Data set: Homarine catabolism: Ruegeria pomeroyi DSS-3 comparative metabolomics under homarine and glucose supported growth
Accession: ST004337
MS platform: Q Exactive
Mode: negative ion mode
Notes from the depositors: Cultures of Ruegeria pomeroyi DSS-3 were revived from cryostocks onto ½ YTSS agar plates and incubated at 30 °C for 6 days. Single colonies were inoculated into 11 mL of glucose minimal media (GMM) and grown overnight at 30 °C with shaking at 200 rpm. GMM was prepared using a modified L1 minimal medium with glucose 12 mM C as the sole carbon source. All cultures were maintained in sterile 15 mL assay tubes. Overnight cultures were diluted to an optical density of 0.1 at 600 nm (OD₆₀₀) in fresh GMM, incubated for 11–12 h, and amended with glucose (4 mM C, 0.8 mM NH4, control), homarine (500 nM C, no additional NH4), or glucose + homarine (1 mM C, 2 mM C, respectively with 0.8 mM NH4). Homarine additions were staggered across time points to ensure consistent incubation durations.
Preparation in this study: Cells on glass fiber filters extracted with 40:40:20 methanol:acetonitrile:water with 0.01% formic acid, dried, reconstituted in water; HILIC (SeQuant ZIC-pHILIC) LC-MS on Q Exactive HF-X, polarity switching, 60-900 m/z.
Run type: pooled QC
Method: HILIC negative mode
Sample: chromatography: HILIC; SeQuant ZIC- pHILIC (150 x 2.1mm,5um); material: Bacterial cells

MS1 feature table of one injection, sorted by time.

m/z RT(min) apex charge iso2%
61.0168 16.36 8.6e4 - -
134.8935 16.36 1.1e5 - -
118.9408 16.37 1.2e5 - -
83.0238 16.38 3.8e5 - -
145.0509 16.38 1.3e5 - -
122.0348 16.38 7.8e4 - -
136.0505 16.38 8.4e4 - -
90.9701 16.41 2.9e5 - -
110.0347 16.41 6.9e4 - -
81.0445 16.42 2.8e5 - -
132.0556 16.42 2.1e5 1 -
61.0166 16.45 1.7e5 - -
90.9700 16.45 2.9e5 - -
95.9789 16.45 1.9e5 - -
122.0348 16.47 6.1e4 - -
61.0165 16.48 1.1e5 - -
61.0168 16.49 1.7e5 - -
123.9009 16.49 6.0e4 - -
81.0445 16.50 2.8e5 - -
101.0595 16.50 6.8e4 - -
90.9700 16.53 2.7e5 - -
75.0075 16.54 1.5e5 - -
61.0170 16.54 1.2e5 - -
134.8935 16.54 1.1e5 - -
81.0445 16.55 2.9e5 - -
76.9687 16.55 3.0e5 - -
136.0505 16.55 9.1e4 - -
96.9761 16.56 1.2e5 - -
61.0173 16.57 7.3e4 - -
81.0445 16.58 2.7e5 - -
134.8935 16.58 1.1e5 - -
122.0347 16.58 8.6e4 - -
90.9700 16.59 2.9e5 - -
61.0163 16.60 1.1e5 - -
95.9789 16.61 1.6e5 - -
117.9274 16.61 1.4e5 - -
90.9700 16.61 2.7e5 - -
136.0504 16.63 8.7e4 - -
122.0348 16.63 6.4e4 - -
90.9700 16.66 2.8e5 - -
81.0445 16.66 2.6e5 - -
61.0164 16.66 1.1e5 - -
61.0173 16.67 1.0e5 - -
117.9274 16.69 1.5e5 1 -
95.9789 16.71 1.7e5 - -
81.0445 16.72 2.7e5 - -
83.0238 16.73 3.3e5 - -
109.0395 16.73 3.0e5 - -
95.9789 16.73 1.7e5 - -
122.0348 16.73 8.6e4 - -
107.0355 16.74 1.4e5 1 -
122.9663 16.74 7.8e4 - -
81.0445 16.75 2.7e5 - -
107.0350 16.75 2.5e5 - -
61.0165 16.75 9.1e4 - -
61.0172 16.76 8.6e4 - -
109.0395 16.79 2.7e5 1 -
107.0350 16.79 2.4e5 - -
61.0168 16.79 1.7e5 - -
76.9687 16.81 2.8e5 - -
100.9843 16.82 9.1e4 - -
162.9591 16.82 8.2e4 - -
61.0166 16.83 1.6e5 - -
61.0174 16.84 1.2e5 - -
96.9761 16.86 1.2e5 - -
80.9639 16.86 1.2e5 - -
81.0445 16.87 2.6e5 - -
90.9700 16.87 3.1e5 - -
76.9687 16.87 2.8e5 - -
92.0493 16.87 6.5e4 - -
107.0354 16.90 1.4e5 - -
61.0167 16.91 1.3e5 - -
81.0445 16.95 2.8e5 - -
100.9843 16.95 1.1e5 - -
90.9701 16.97 2.8e5 - -
61.0169 16.98 7.6e4 - -
61.0166 16.99 1.5e5 - -
122.0347 16.99 7.9e4 - -
90.9700 17.00 2.9e5 - -
81.0445 17.01 2.7e5 - -
146.0448 17.04 3.8e5 - -
134.8935 17.04 3.7e5 - -
66.0084 17.04 2.8e5 - -
85.9983 17.04 2.5e5 - -
98.9546 17.04 1.7e5 - -
61.0168 17.04 1.4e5 - -
136.8905 17.04 1.1e5 - -
102.0548 17.04 7.8e4 - -
156.9954 17.04 7.6e4 - -
81.0445 17.05 3.1e5 - -
98.0235 17.05 1.3e5 - -
61.0172 17.06 1.2e5 - -
81.0445 17.07 2.9e5 - -
132.0556 17.07 3.3e5 - -
90.9700 17.07 3.0e5 - -
92.0241 17.07 1.5e5 - -
136.0505 17.07 1.4e5 - -
108.0190 17.07 8.2e4 - -
75.0075 17.08 1.7e5 - -
138.0661 17.09 6.4e4 - -
